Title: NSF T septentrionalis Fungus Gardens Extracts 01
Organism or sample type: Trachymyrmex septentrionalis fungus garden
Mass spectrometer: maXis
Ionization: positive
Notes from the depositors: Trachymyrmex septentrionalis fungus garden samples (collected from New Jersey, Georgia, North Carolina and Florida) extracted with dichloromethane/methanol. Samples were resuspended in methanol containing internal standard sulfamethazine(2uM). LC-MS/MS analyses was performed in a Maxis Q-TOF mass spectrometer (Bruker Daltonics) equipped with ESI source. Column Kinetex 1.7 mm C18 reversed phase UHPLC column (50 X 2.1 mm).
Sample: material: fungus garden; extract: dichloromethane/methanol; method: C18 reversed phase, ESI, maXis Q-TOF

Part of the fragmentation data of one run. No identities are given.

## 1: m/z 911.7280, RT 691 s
221.083 69
233.178 48
239.090 53
299.063 60
335.219 50
341.021 55
343.018 66
355.086 75
356.075 104
357.067 138
359.031 164
408.170 85
415.038 56
429.090 62
432.077 51
631.500 50
857.557 60
908.693 82
908.743 70
909.554 54
909.716 587
911.727 999

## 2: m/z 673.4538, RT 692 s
251.186 89
260.070 78
266.195 70
267.176 105
278.222 124
283.237 81
303.207 102
321.166 78
389.272 86
392.308 72
455.335 109
575.494 175
577.544 68
587.930 67
615.494 999
616.499 348
617.504 250
653.536 64
670.421 74
670.603 81
670.700 64
671.536 74

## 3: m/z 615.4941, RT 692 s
248.161 55
267.998 59
307.164 166
451.686 32
537.501 84
547.456 70
553.467 55
560.516 44
585.172 72
586.491 94
590.746 32
597.552 76
612.419 85
612.470 52
612.632 110
613.513 130
615.495 999

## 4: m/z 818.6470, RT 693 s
246.088 53
480.358 70
519.377 50
541.340 65
541.378 45
576.391 60
594.406 56
599.505 49
662.535 104
663.529 62
671.519 118
706.522 233
707.529 88
734.508 45
758.592 148
759.610 54
766.564 57
767.578 54
815.455 45
815.632 73
816.602 66
818.645 999

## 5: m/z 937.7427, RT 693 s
277.219 143
305.213 137
344.991 139
483.355 146
498.388 148
548.366 174
590.489 146
613.489 212
615.491 163
621.522 151
629.474 193
643.487 122
655.506 119
684.517 135
711.541 119
760.594 152
786.680 119
821.603 198
933.707 333
934.721 184
935.738 969
937.731 999

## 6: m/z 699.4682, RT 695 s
223.060 142
231.197 149
245.223 118
299.065 119
300.068 135
309.150 121
355.078 181
380.277 114
416.248 128
429.291 125
440.412 126
576.507 223
599.482 121
641.332 123
641.518 999
642.511 267
643.519 193
649.560 139
696.612 239
697.638 186
697.687 139
697.744 132

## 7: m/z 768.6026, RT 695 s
236.148 195
426.284 153
474.376 228
475.376 185
512.387 135
640.481 273
641.513 999
642.512 472
643.526 131
669.512 145
685.500 321
706.620 165
734.589 389
735.598 197
748.596 237
750.580 649
751.584 184
764.630 287
765.589 161
766.577 223
766.621 198
766.670 231

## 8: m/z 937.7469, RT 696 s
248.857 55
305.221 51
359.214 49
401.202 51
417.193 48
476.268 56
507.391 84
517.437 59
611.458 67
616.501 56
617.506 77
627.455 80
657.500 50
820.619 61
843.607 52
853.665 70
905.692 52
933.700 107
933.761 49
934.703 115
935.726 999
937.750 811

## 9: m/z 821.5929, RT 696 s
223.098 75
313.101 70
377.307 47
540.376 62
541.344 272
541.391 100
542.355 84
619.461 56
621.473 47
641.518 49
660.515 72
662.540 108
671.529 73
706.520 173
707.483 85
758.582 48
759.597 47
760.612 83
817.592 48
818.648 260
819.615 483
821.591 999

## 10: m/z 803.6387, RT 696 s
225.109 141
233.232 86
252.154 83
275.125 81
392.331 85
415.358 110
494.382 110
547.390 92
601.538 89
619.472 133
686.419 83
713.540 195
714.538 96
716.548 115
717.559 141
743.464 145
744.450 145
751.539 82
800.594 124
801.610 259
801.705 82
803.638 999

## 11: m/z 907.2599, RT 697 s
221.084 236
225.041 159
227.020 130
239.093 510
241.086 120
243.218 118
245.225 120
281.052 303
293.211 166
299.066 271
313.113 112
335.234 128
341.013 220
344.146 112
355.072 912
356.073 521
359.029 483
415.037 160
429.088 999
430.091 431
431.089 113
490.057 148

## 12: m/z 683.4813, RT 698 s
282.274 71
283.297 41
300.287 71
313.272 48
351.039 41
439.213 75
441.208 47
495.263 110
495.304 54
496.258 61
496.310 52
508.432 45
551.327 146
552.333 130
563.515 49
604.143 41
607.413 50
615.494 999
616.503 378
617.501 113
627.550 42
666.641 82

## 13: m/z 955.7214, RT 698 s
201.166 109
277.217 116
307.260 101
309.284 75
362.187 82
402.216 68
420.215 71
433.224 80
446.274 73
543.412 89
611.465 70
669.451 70
758.594 108
794.620 90
885.696 73
912.689 77
923.120 88
951.720 248
952.711 222
952.797 75
953.717 592
955.725 999

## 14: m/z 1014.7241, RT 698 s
233.173 120
237.081 106
291.223 112
302.184 111
325.224 123
359.218 126
371.093 132
396.121 103
406.184 206
473.360 108
475.004 135
600.377 137
668.493 169
700.538 103
757.514 164
783.564 126
906.678 120
959.709 131
1010.739 165
1011.721 178
1012.724 191
1014.727 999

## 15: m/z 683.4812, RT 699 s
181.083 45
241.194 48
254.290 44
264.265 47
278.153 51
282.270 111
297.221 40
300.305 54
400.221 60
438.291 55
440.215 52
505.332 40
535.396 44
551.331 213
563.386 65
607.391 84
609.400 62
615.494 999
616.505 444
617.504 106
680.594 53
681.598 45

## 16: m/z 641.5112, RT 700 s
179.083 120
209.989 92
215.026 92
217.105 122
310.313 76
313.211 184
330.121 106
340.291 125
355.062 127
359.232 163
380.029 131
513.350 171
591.986 117
637.540 67
638.659 207
638.759 184
639.231 71
639.355 71
639.496 110
639.541 313
639.673 150
641.512 999

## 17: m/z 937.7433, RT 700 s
164.116 142
229.158 99
277.212 174
333.204 116
338.201 101
378.186 121
391.274 91
481.388 98
576.411 125
603.523 139
613.393 102
628.461 119
713.700 98
719.497 104
870.661 105
879.618 115
933.733 97
934.699 112
934.766 119
935.656 129
935.734 999
937.730 710

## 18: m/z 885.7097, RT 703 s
379.163 88
381.297 67
389.352 66
431.218 101
497.431 72
531.239 88
552.507 76
571.470 66
573.488 68
579.676 95
591.264 365
592.256 203
608.259 115
609.261 207
610.287 189
629.476 68
758.579 119
831.590 78
869.564 82
882.698 180
883.703 139
885.719 999

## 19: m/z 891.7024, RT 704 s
289.111 82
295.169 78
420.338 84
515.217 68
521.365 83
537.861 91
576.516 65
577.514 101
591.253 106
591.299 166
591.494 77
592.260 200
595.459 65
598.505 82
609.273 112
610.241 98
835.604 84
887.708 65
888.620 99
888.736 81
889.684 137
891.713 999

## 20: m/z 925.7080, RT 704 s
275.200 67
323.106 57
362.164 163
371.099 85
380.173 82
595.496 55
603.537 56
613.479 56
624.508 55
629.478 63
758.590 62
867.679 90
921.713 107
921.930 59
922.010 999
922.683 137
922.757 87
923.020 333
923.664 101
923.710 168
923.990 80
925.719 459

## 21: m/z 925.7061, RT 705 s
290.031 65
348.120 47
355.070 91
362.159 117
364.166 47
366.228 48
371.102 44
372.095 44
380.172 49
429.085 59
671.523 57
677.981 61
737.542 44
789.996 89
814.542 69
922.012 999
922.641 122
922.697 49
923.028 325
923.148 110
923.700 166
925.713 420

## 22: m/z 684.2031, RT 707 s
221.084 144
223.064 98
225.043 375
226.045 77
239.096 461
281.053 121
285.012 126
299.060 213
341.019 541
342.017 150
343.016 100
355.069 594
356.072 200
357.069 143
359.028 999
360.029 310
361.027 193
400.983 125
418.995 158
429.087 401
430.086 151
431.096 76

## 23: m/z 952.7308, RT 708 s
333.213 98
349.198 113
601.500 89
603.532 93
671.479 103
734.507 94
764.563 94
779.584 158
819.589 131
821.587 389
822.591 128
824.614 137
861.612 93
891.709 108
892.682 93
892.729 169
893.724 92
948.695 113
948.740 109
949.712 897
950.715 751
952.724 999

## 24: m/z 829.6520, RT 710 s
239.086 124
267.087 182
269.088 80
285.097 310
291.221 72
351.247 75
397.218 83
600.503 104
671.513 192
672.519 71
673.530 72
683.309 70
687.516 182
758.594 92
759.581 70
760.598 110
774.575 133
783.621 85
786.628 69
827.607 322
827.698 87
829.654 999

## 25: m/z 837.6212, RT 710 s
221.078 87
237.110 149
286.093 76
305.258 89
405.347 76
517.407 81
526.423 77
555.367 110
557.364 87
575.509 78
617.425 89
695.513 169
771.438 80
779.581 147
780.544 77
781.599 112
782.604 99
833.598 192
833.662 88
834.622 181
835.610 540
837.620 999

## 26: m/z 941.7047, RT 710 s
277.218 108
335.241 119
393.308 125
419.213 127
524.490 123
589.362 111
601.390 129
629.480 181
656.497 121
657.509 114
687.509 181
765.540 118
798.637 115
835.613 173
853.623 113
882.651 112
883.687 129
885.714 176
886.709 112
937.759 218
938.746 767
939.760 999

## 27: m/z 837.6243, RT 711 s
237.108 91
240.128 71
267.082 80
337.282 71
453.258 61
507.324 61
555.365 91
557.377 226
576.434 61
599.512 108
600.503 69
621.492 67
688.515 68
695.509 117
721.468 75
722.578 65
767.657 66
768.596 70
774.618 68
782.607 93
835.608 741
837.626 999

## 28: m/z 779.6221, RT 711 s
184.072 241
236.153 118
480.368 105
496.361 216
497.368 112
498.381 84
553.376 81
597.495 161
682.521 128
688.524 108
689.527 167
695.524 999
696.529 358
708.557 223
750.592 112
760.612 987
761.611 793
762.625 505
763.612 122
764.624 101
776.607 336
777.602 315

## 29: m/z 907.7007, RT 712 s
194.123 53
196.138 59
297.259 59
333.199 133
335.221 85
493.390 55
575.501 166
577.519 65
578.516 77
595.490 58
599.499 56
615.501 111
617.508 82
627.247 74
639.443 57
653.476 114
837.612 56
903.706 61
904.738 80
905.673 198
905.714 125
907.702 999

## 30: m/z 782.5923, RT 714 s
184.073 326
236.150 98
417.293 69
494.347 117
502.409 93
577.511 61
693.499 87
694.520 64
695.523 999
696.529 343
697.540 114
708.552 128
709.555 77
750.583 123
752.596 58
760.608 270
761.607 241
762.615 217
763.620 110
780.585 64
780.749 64
782.590 255

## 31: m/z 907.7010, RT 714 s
278.223 36
293.204 47
313.273 68
333.207 62
360.030 40
470.366 48
547.871 48
577.518 125
581.071 48
597.464 37
609.003 36
629.273 45
645.444 41
715.501 41
841.692 46
850.681 42
897.717 37
903.623 73
904.661 65
905.701 182
905.784 40
907.697 999

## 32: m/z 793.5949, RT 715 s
261.205 24
319.266 33
393.074 24
491.375 41
513.355 107
514.356 56
575.379 38
600.508 27
656.525 38
666.488 32
709.488 32
736.613 46
758.609 41
759.602 28
760.603 28
776.599 34
778.615 40
779.649 36
790.624 102
791.531 31
791.624 32
793.597 999

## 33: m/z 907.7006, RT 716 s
246.173 74
247.203 77
277.215 124
315.233 70
333.202 263
475.401 69
513.369 70
575.501 110
589.474 103
593.510 124
599.500 74
604.566 94
613.499 89
617.504 126
629.501 122
655.485 75
793.590 113
837.612 82
847.724 72
903.654 123
905.690 364
907.699 999

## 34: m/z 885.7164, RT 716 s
185.131 43
231.209 49
260.214 58
272.201 53
284.062 47
319.213 43
551.497 72
591.487 46
627.451 60
629.464 51
654.471 43
671.517 100
758.586 77
781.585 59
809.541 71
823.609 71
827.581 66
872.595 67
882.657 59
883.485 74
883.691 443
885.716 999

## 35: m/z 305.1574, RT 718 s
179.095 83
191.076 85
305.158 999

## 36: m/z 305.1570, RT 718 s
204.058 116
213.060 106
233.906 94
243.144 44
264.143 63
266.157 116
303.183 49
305.158 999

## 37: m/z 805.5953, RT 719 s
184.070 53
239.124 52
503.379 100
508.371 64
525.349 135
526.352 102
551.337 69
597.486 60
598.494 100
599.505 54
601.509 52
619.470 110
621.488 82
623.493 61
715.544 65
718.532 62
719.547 91
745.584 65
776.593 72
786.624 61
803.616 73
805.591 999

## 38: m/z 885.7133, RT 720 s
293.227 58
333.201 78
335.239 51
340.314 51
535.341 48
551.501 92
593.234 57
599.505 54
606.477 49
627.470 56
629.456 91
646.435 55
671.522 50
717.437 50
758.591 185
759.587 58
760.616 49
826.633 67
882.571 48
883.700 933
883.769 136
885.715 999

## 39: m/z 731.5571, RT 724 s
203.025 39
236.147 65
319.225 89
321.234 66
433.307 999
434.311 206
435.314 78
452.324 37
456.366 62
470.347 63
472.359 138
473.360 43
474.378 429
496.366 100
498.379 172
599.505 110
621.486 55
713.555 37
714.546 35
729.439 57
729.539 324
731.556 394

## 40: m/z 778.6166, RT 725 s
184.073 492
496.361 151
498.375 134
500.395 183
502.409 55
514.368 49
591.538 58
597.480 86
687.514 81
688.522 197
695.522 113
739.421 65
740.431 56
758.593 92
760.606 999
761.611 541
762.618 236
763.625 118
774.626 101
775.609 125
776.603 471
778.616 100

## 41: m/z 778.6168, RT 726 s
184.073 451
208.000 91
496.359 208
498.378 164
500.394 61
514.377 69
575.500 81
591.531 64
597.482 94
687.519 150
688.517 112
689.519 127
695.515 148
750.590 60
758.582 68
760.608 999
761.607 490
762.622 249
763.636 69
775.616 93
776.603 465
778.607 120

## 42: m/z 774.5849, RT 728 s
184.073 29
195.006 32
226.955 37
498.378 38
573.475 27
589.496 37
589.525 33
671.515 105
672.527 82
673.511 29
685.502 228
686.509 153
687.516 999
688.518 374
689.530 90
715.503 116
716.515 53
760.611 136
760.664 26
771.617 35
772.598 42
774.584 436

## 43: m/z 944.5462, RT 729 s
207.998 61
272.072 109
273.081 33
286.991 65
352.045 90
370.051 999
371.053 163
372.054 35
575.501 69
597.487 192
598.492 116
599.505 106
600.519 33
695.456 281
696.473 34
697.479 32
878.484 31
879.497 223
880.499 114
881.516 38
926.553 33
944.553 194

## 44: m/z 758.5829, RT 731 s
184.072 214
239.236 42
263.239 67
283.020 33
313.272 39
337.279 62
350.266 82
352.288 29
480.368 63
498.379 551
499.379 97
523.472 33
573.485 95
575.503 999
576.505 355
577.513 83
669.528 31
671.522 195
672.519 49
736.593 37
737.613 31
758.586 102

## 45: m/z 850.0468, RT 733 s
230.889 39
248.894 45
299.268 46
300.267 32
309.067 34
317.144 33
471.143 64
482.357 40
536.483 38
575.502 176
589.514 50
590.471 38
601.499 45
654.999 42
655.995 39
702.820 42
791.377 39
798.547 41
806.802 37
807.999 999
809.006 154
810.004 42

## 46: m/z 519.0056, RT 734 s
271.912 299
288.277 341
303.250 295
306.356 419
312.348 302
341.087 366
345.092 366
359.770 299
373.054 327
389.736 401
395.484 999
422.751 376
423.492 376
424.472 792
431.165 376
433.476 440
436.827 345
441.501 369
443.483 355
451.986 429
480.486 390
508.503 419

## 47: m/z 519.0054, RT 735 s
214.919 408
271.079 405
302.891 274
306.834 320
312.964 330
328.125 290
395.481 986
405.264 284
415.741 473
424.469 999
430.508 327
433.492 300
442.484 431
451.486 304
453.964 369
464.864 362
470.474 287
480.475 281
489.482 313
492.421 353
507.508 457
511.246 457

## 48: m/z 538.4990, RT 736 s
192.913 793
196.096 776
214.910 694
232.930 660
236.002 669
239.996 660
306.950 627
345.347 925
350.898 627
380.014 660
394.791 636
395.473 999
402.725 710
403.227 892
403.733 826
408.812 652
433.973 627
442.485 809
442.723 702
442.989 685
451.489 652
474.697 867

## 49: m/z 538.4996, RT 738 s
176.891 436
313.017 502
335.800 527
340.875 411
368.326 548
377.449 568
387.452 416
396.962 477
400.209 411
424.478 999
433.775 609
438.716 502
442.480 877
443.535 431
455.366 401
480.479 512
489.158 421
489.487 411
501.747 401
503.901 436
507.499 461
522.847 431

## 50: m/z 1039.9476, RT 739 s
284.924 154
365.824 208
481.224 161
492.847 157
726.467 159
793.769 237
824.537 170
843.084 154
885.036 208
894.938 166
923.065 146
970.914 172
974.640 179
977.944 354
978.020 217
995.945 314
1005.951 237
1019.978 164
1021.933 959
1021.998 332
1023.960 159
1039.943 999

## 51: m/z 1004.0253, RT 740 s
214.927 116
250.933 136
320.847 103
332.887 104
334.954 107
430.273 111
453.181 92
464.712 94
594.810 88
611.890 124
655.639 110
790.838 96
855.908 104
890.845 120
921.612 92
922.007 136
922.059 163
929.655 116
943.988 999
944.985 410
968.178 87
1001.987 92

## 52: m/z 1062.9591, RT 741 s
175.001 270
214.936 172
230.891 360
645.609 176
897.936 241
899.923 210
901.533 178
922.002 460
977.951 482
978.006 182
979.956 174
995.966 741
996.971 243
1005.971 482
1011.916 217
1021.946 875
1022.944 768
1023.952 202
1024.966 321
1037.979 292
1039.946 999
1040.938 625

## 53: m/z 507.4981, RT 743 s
290.033 275
301.799 244
320.830 361
361.024 268
361.761 189
371.089 246
386.474 589
395.480 999
409.450 189
423.747 198
424.480 690
424.846 196
424.973 291
427.025 230
433.480 444
433.506 295
442.482 541
451.486 713
451.989 194
454.940 241
471.042 225
489.476 201

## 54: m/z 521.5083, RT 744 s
326.817 441
353.119 280
367.341 293
368.989 321
385.992 416
386.476 999
395.484 684
395.984 716
407.840 422
414.859 274
424.480 574
425.484 397
431.268 321
432.507 407
433.484 580
442.485 315
442.985 312
466.280 302
480.505 457
489.511 567
492.118 366
512.793 274

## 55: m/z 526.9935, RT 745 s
222.963 710
271.094 579
280.901 572
328.311 532
337.942 579
352.697 539
357.812 769
360.828 572
386.008 756
386.478 703
388.742 710
394.283 710
409.697 585
417.788 539
423.465 579
424.476 999
433.256 756
449.223 907
451.488 887
459.815 545
498.508 572
506.445 710

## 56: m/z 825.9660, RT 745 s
275.047 116
281.860 117
288.865 165
315.881 98
488.208 113
508.875 75
534.876 101
576.453 116
577.979 67
582.933 100
622.344 155
625.767 136
638.958 113
668.625 106
693.989 165
716.694 74
751.510 95
751.937 101
778.997 72
793.493 120
822.013 233
825.969 999

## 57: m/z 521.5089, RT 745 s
237.022 304
238.921 335
284.291 297
344.311 422
368.976 342
378.824 304
386.983 332
388.892 315
395.479 999
424.469 429
433.477 695
439.128 335
442.490 861
451.485 736
451.984 470
454.710 411
460.494 408
480.494 318
481.491 384
498.989 494
509.925 342
513.919 304

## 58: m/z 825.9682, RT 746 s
444.170 103
513.270 95
513.889 89
526.779 126
561.793 129
566.449 110
567.863 99
583.922 92
618.430 154
637.722 131
638.581 105
679.636 106
684.990 83
692.731 103
693.947 177
696.620 90
765.000 100
787.932 82
813.081 95
822.024 314
822.085 114
825.969 999

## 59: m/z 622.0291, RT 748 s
174.903 91
288.112 116
329.175 105
332.962 83
356.956 84
360.946 129
408.792 103
414.966 84
435.456 91
455.204 80
455.989 106
475.916 87
477.978 85
489.896 92
506.941 75
523.968 79
532.002 121
534.722 77
540.005 139
558.011 88
602.190 110
622.026 999

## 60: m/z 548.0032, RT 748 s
166.936 578
242.033 804
262.051 866
287.079 601
370.679 531
376.455 999
389.963 695
395.973 562
401.247 726
404.410 780
421.500 648
423.872 819
425.193 539
441.460 663
449.772 905
453.993 757
463.060 663
469.987 624
498.485 624
501.957 476
511.342 656
545.965 976
